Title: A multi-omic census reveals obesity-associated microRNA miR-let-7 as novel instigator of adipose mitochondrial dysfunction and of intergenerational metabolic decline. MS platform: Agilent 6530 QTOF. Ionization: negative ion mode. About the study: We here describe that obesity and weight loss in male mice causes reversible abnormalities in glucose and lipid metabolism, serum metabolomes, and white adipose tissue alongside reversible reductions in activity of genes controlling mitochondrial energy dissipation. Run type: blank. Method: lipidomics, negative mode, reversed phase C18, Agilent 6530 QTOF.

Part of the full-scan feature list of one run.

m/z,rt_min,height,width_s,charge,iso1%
281.252,3.22,3.3e4,8,1,24
363.254,3.22,4.9e3,8,1,30
715.477,3.25,2.1e3,5,1,48
309.178,3.33,3.0e3,126,-,-
544.387,3.33,2.6e3,5,1,41
254.224,3.33,2.1e3,26,-,-
341.114,3.33,1.8e3,37,-,-
495.372,3.34,2.3e3,5,1,39
158.942,3.35,1.9e3,23,-,-
239.101,3.36,2.0e3,6,-,-
351.252,3.36,1.8e3,12,-,-
269.251,3.37,9.7e3,16,1,23
671.453,3.37,2.1e3,5,-,-
101.005,3.47,2.5e3,118,-,-
59.080,3.48,3.4e3,261,-,-
239.096,3.49,2.5e3,9,-,-
155.008,3.54,1.9e3,5,-,-
639.407,3.55,1.9e3,5,1,46
627.427,3.57,2.4e3,5,1,45
225.011,3.61,2.1e3,22,-,-
423.315,3.65,2.4e3,5,1,34
677.436,3.69,2.5e3,5,1,49
419.241,3.70,2.4e3,10,1,22
306.031,3.70,2.3e3,68,-,-
447.273,3.71,6.5e3,5,1,27
283.268,3.72,1.3e5,5,1,19
365.270,3.72,1.8e4,5,1,24
529.278,3.72,2.9e3,5,1,31
441.257,3.72,1.9e3,9,-,-
451.307,3.73,7.5e3,4,1,28
533.312,3.73,2.0e3,4,1,35
369.304,3.74,3.4e4,5,1,25
397.302,3.77,6.9e3,5,1,29
158.942,3.77,1.9e3,18,-,-
376.105,3.79,2.0e3,61,-,-
227.132,3.80,2.3e3,5,1,24
421.160,3.81,2.6e3,24,-,-
225.007,3.86,1.9e3,6,-,-
309.280,3.87,1.8e3,11,-,-
253.036,3.87,1.8e3,27,-,-
101.005,3.88,2.3e3,11,-,-
217.126,3.89,1.8e3,18,-,-
521.387,3.90,2.8e4,4,1,34
603.390,3.90,9.4e3,5,1,37
606.366,3.90,2.1e3,4,-,-
641.411,3.98,1.3e4,5,1,35
101.006,4.02,2.4e3,8,-,-
655.424,4.03,1.9e3,6,1,50
422.136,4.03,1.8e3,3,-,-
421.160,4.05,2.6e3,44,-,-
297.280,4.06,2.8e3,6,-,-
423.330,4.11,2.2e3,4,1,39
293.183,4.14,2.7e3,7,-,-
397.334,4.18,1.9e3,35,-,-
353.205,4.22,2.7e3,104,-,-
341.114,4.23,2.1e3,30,-,-
422.137,4.29,1.8e3,7,-,-
465.311,4.32,4.4e3,15,1,34
225.009,4.35,2.2e3,28,-,-
239.099,4.40,2.7e3,51,-,-
233.032,4.43,2.0e3,13,-,-
305.219,4.43,1.8e3,46,-,-
311.299,4.44,4.6e3,7,1,27
454.120,4.45,2.0e3,19,-,-
158.941,4.47,2.0e3,5,-,-
225.010,4.49,2.1e3,19,-,-
519.371,4.55,6.9e3,5,1,32
217.126,4.59,1.8e3,3,-,-
422.139,4.64,2.2e3,105,-,-
239.099,4.69,3.4e3,12,-,-
341.114,4.69,1.8e3,23,-,-
915.599,4.71,7.7e3,5,1,61
507.371,4.72,2.7e3,6,1,38
479.376,4.75,1.9e4,5,1,34
561.379,4.75,2.7e3,6,1,40
225.009,4.78,2.0e3,6,-,-
269.249,4.78,1.8e3,7,-,-
217.126,4.81,1.8e3,8,-,-
225.011,4.83,1.8e3,8,-,-
425.365,4.86,2.5e3,29,1,38
454.121,4.86,2.2e3,155,-,-
575.433,4.90,2.6e3,7,1,39
239.101,4.91,2.9e3,6,-,-
151.003,4.92,1.8e3,26,-,-
421.160,4.93,2.1e3,59,-,-
233.035,4.96,2.0e3,6,-,-
233.032,4.97,1.9e3,57,-,-
359.000,4.99,1.8e3,85,-,-
305.218,5.03,1.8e3,16,-,-
225.008,5.05,2.1e3,7,-,-
217.125,5.05,1.9e3,13,-,-
224.031,5.07,2.3e3,5,-,-
409.314,5.08,2.8e3,20,-,-
306.030,5.11,2.3e3,62,-,-
113.074,5.15,3.2e3,5,-,-
101.005,5.17,2.7e3,31,-,-
225.009,5.19,2.0e3,12,-,-
339.330,5.23,4.1e3,19,1,20
341.114,5.26,2.0e3,48,-,-
577.449,5.33,1.9e3,10,1,57
552.501,5.36,1.8e3,12,1,46
309.176,5.39,2.4e3,15,-,-
217.126,5.39,2.0e3,3,-,-
565.448,5.40,3.5e3,14,-,-
655.422,5.41,3.7e3,6,1,43
637.469,5.46,4.0e3,6,1,39
353.206,5.47,1.9e3,140,-,-
239.099,5.50,3.4e3,56,-,-
225.008,5.51,2.2e3,16,-,-
341.113,5.52,2.1e3,19,-,-
353.345,5.53,2.2e3,21,-,-
309.179,5.56,2.2e3,41,-,-
197.053,5.59,1.8e3,21,-,-
113.074,5.61,2.9e3,3,-,-
151.003,5.62,1.9e3,35,-,-
422.139,5.70,2.0e3,12,-,-
341.113,5.76,1.9e3,22,-,-
113.075,5.80,3.1e3,13,-,-
653.469,5.80,2.5e3,7,1,56
547.439,5.90,7.2e3,6,1,44
591.428,5.91,1.7e4,6,1,43
217.126,5.91,1.8e3,13,-,-
225.009,5.93,2.2e3,25,-,-
489.397,5.94,4.5e3,7,1,37
821.498,5.97,3.7e3,8,-,-
376.102,5.99,1.8e3,4,-,-
822.502,6.00,2.3e3,8,1,35
279.234,6.02,2.7e3,3,-,-
369.305,6.02,2.2e3,6,1,28
233.034,6.02,1.9e3,38,-,-
367.361,6.03,1.2e4,15,1,28
563.436,6.03,5.2e3,8,1,44
637.470,6.04,1.9e3,6,-,-
449.364,6.05,1.8e3,14,-,-
474.406,6.07,1.0e4,11,-,-
473.402,6.09,3.0e4,11,-,-
561.454,6.11,4.3e3,5,1,37
217.126,6.12,1.9e3,3,-,-
475.408,6.13,2.2e3,11,-,-
285.186,6.14,1.8e3,17,-,-
565.449,6.14,2.3e3,5,1,43
341.115,6.14,1.9e3,7,-,-
276.996,6.22,3.4e3,272,-,-
969.609,6.23,3.0e3,6,1,61
915.600,6.24,7.5e3,5,1,60
422.136,6.27,2.1e3,49,-,-
487.382,6.29,1.5e4,7,1,34
217.126,6.31,1.9e3,8,-,-
381.376,6.32,4.9e3,19,1,30
225.011,6.32,2.0e3,17,-,-
291.196,6.32,1.8e3,7,-,-
561.454,6.33,6.1e3,6,1,49
291.163,6.33,2.8e3,6,-,-
421.160,6.34,1.9e3,80,-,-
197.054,6.43,1.8e3,29,-,-
545.459,6.45,3.2e3,6,-,-
113.074,6.49,3.1e3,7,-,-
621.475,6.51,4.6e3,7,1,44
225.009,6.57,1.8e3,12,-,-
605.480,6.58,1.8e4,6,1,43
581.436,6.58,2.7e3,5,1,37
197.053,6.59,1.8e3,12,-,-
305.218,6.62,1.8e3,26,-,-
306.031,6.66,2.4e3,100,-,-
422.136,6.72,2.4e3,60,-,-
415.311,6.75,1.8e3,13,-,-
376.105,6.77,2.0e3,205,-,-
217.126,6.78,2.0e3,18,-,-
101.005,6.80,2.7e3,93,-,-
395.392,6.83,6.4e3,12,1,32
623.574,6.86,1.9e3,7,-,-
151.003,6.87,2.1e3,98,-,-
277.187,6.91,1.9e3,79,-,-
197.054,6.92,2.1e3,12,-,-
309.178,6.94,2.4e3,166,-,-
579.395,6.95,4.0e3,14,1,46
456.999,6.96,1.9e3,66,-,-
155.004,6.96,1.8e3,16,-,-
1173.762,6.99,2.5e3,6,1,86
454.119,7.01,1.9e3,7,-,-
305.219,7.07,1.9e3,16,-,-
680.621,7.11,4.4e3,9,1,49
283.034,7.13,1.8e3,13,-,-
217.126,7.14,2.2e3,6,-,-
654.604,7.15,2.3e3,12,-,-
1211.753,7.18,2.0e3,6,1,81
197.053,7.18,1.8e3,54,-,-
1175.775,7.19,3.0e4,7,1,82
1197.759,7.20,2.6e3,7,1,82
101.006,7.21,2.8e3,32,-,-
572.434,7.22,4.8e3,6,1,44
155.004,7.22,2.0e3,18,-,-
283.039,7.29,1.8e3,27,-,-
223.145,7.38,1.9e3,7,-,-
341.114,7.42,2.3e3,186,-,-
155.008,7.42,1.9e3,9,-,-
285.185,7.43,1.8e3,46,-,-
694.637,7.44,3.2e3,10,1,50
309.180,7.47,1.9e3,6,-,-
668.620,7.48,3.2e3,9,1,52
